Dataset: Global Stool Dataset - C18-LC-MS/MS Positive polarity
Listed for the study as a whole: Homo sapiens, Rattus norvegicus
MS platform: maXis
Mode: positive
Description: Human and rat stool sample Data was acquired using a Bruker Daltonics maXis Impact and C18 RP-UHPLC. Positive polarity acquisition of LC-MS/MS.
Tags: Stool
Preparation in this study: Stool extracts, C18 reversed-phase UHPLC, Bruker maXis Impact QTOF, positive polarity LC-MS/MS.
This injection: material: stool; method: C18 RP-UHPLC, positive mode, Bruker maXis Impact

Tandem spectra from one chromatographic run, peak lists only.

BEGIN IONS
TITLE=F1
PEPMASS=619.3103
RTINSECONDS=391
299.1385 100
300.1420 20
301.1550 19
331.9514 14
351.9590 7
393.9709 17
414.1746 8
415.9697 10
455.9866 17
468.2098 21
475.9916 13
477.9889 27
480.2108 15
494.2265 77
495.2325 37
496.2351 9
540.0054 60
558.0141 15
587.2856 83
588.2856 31
589.2908 9
605.2953 13
END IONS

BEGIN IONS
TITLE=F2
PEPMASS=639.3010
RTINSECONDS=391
166.0858 19
180.1007 17
204.1008 15
209.1270 19
220.0974 19
221.0992 14
222.1093 32
224.0902 31
288.1430 16
299.1407 15
301.1543 100
302.1569 38
303.1344 16
329.1501 17
386.1786 14
413.1721 26
429.1628 70
430.1673 23
431.1780 75
432.1821 23
516.2315 30
639.2989 22
END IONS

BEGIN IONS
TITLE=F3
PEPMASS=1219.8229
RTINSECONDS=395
271.1692 7
335.2365 15
336.2395 5
353.2475 92
354.2499 23
355.2557 5
371.2580 43
372.2609 13
389.2686 100
390.2710 24
391.2743 6
407.2784 20
408.2812 6
795.5381 5
813.5507 20
814.5536 12
815.5580 3
END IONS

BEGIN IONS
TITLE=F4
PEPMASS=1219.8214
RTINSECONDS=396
245.1522 5
271.1696 8
335.2366 18
336.2379 6
353.2469 100
354.2507 26
355.2543 6
371.2578 50
372.2593 12
389.2672 100
390.2712 26
391.2745 3
405.2636 5
407.2778 51
408.2814 14
409.2832 4
795.5416 5
813.5497 19
814.5490 12
END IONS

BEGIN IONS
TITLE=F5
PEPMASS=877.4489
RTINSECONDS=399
335.2373 4
353.2479 10
354.2485 4
355.2617 11
357.2770 4
371.2582 11
389.2681 7
469.2260 3
586.2767 6
587.2803 3
629.2968 91
630.2997 36
631.3088 19
632.3107 7
636.3508 3
680.3403 3
752.3663 3
753.3718 14
754.3782 7
755.3781 5
877.4475 100
END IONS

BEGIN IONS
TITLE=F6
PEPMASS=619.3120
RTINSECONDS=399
299.1379 100
300.1406 29
301.1553 15
393.9691 13
414.1759 10
415.9733 10
455.9868 12
464.2173 9
468.2105 19
477.9895 21
480.2102 12
494.2281 99
495.2328 40
496.2381 9
498.2239 8
540.0051 50
541.0093 8
558.0160 14
587.2844 91
588.2883 53
589.2916 13
605.2956 8
END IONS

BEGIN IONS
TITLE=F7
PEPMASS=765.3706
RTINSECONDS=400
166.0868 20
206.0793 30
299.1371 20
334.1286 26
343.1646 82
344.1660 32
349.1379 19
350.1207 100
351.1307 23
352.1356 30
466.2342 27
468.2449 16
475.2091 33
476.2121 19
479.1820 16
497.1930 75
498.1945 25
591.3133 35
592.3201 41
622.2744 27
639.2989 17
640.2828 35
END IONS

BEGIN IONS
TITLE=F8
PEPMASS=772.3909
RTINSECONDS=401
161.1301 5
232.0898 5
301.1525 7
319.1237 6
330.1572 6
331.1640 6
343.1626 13
355.2587 5
358.1518 22
359.1584 81
360.1609 16
361.1442 5
365.1920 6
367.2092 6
454.2353 6
482.2269 100
483.2301 26
484.2328 8
523.2313 14
524.2352 6
591.3163 7
647.3076 9
END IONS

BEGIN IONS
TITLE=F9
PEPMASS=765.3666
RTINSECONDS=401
124.0751 23
159.1168 22
166.0864 22
180.1024 21
301.1579 31
307.1237 25
343.1640 100
344.1697 24
349.1378 24
350.1220 70
351.1325 27
352.1373 28
464.2132 22
467.2420 24
475.2072 57
476.2119 24
479.1739 23
497.1917 74
498.1926 30
591.3148 50
622.2729 27
640.2831 26
END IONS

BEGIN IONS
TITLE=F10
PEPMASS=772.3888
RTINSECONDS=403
166.0860 14
171.1165 15
180.1004 14
189.1277 9
218.0879 10
238.1496 10
343.1624 23
355.2617 10
358.1511 25
359.1584 100
360.1613 12
361.1398 15
454.2335 10
464.2134 10
466.2248 12
482.2273 88
483.2283 51
484.2266 13
486.2228 11
591.3151 10
647.3041 19
770.3712 9
END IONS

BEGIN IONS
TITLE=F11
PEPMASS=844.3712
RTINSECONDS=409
120.0804 100
146.0262 13
167.0793 13
212.1015 45
219.1486 64
233.1647 29
247.1429 27
261.1582 25
287.2117 37
343.1672 14
591.3179 16
593.7236 16
607.7144 13
650.2634 31
664.2565 36
664.7585 25
698.2895 19
707.2947 15
780.8351 12
787.8336 13
788.3221 17
830.8684 12
END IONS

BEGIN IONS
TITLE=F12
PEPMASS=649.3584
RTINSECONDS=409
124.0738 5
134.0956 4
174.0912 6
192.1010 13
193.1019 4
216.1005 7
218.1172 10
219.1213 4
234.1116 100
235.1156 12
236.1240 10
237.1299 4
301.1173 4
343.1646 11
345.1435 4
359.1942 23
360.2023 5
381.1812 11
399.1933 4
466.2319 4
506.2664 4
524.2704 4
END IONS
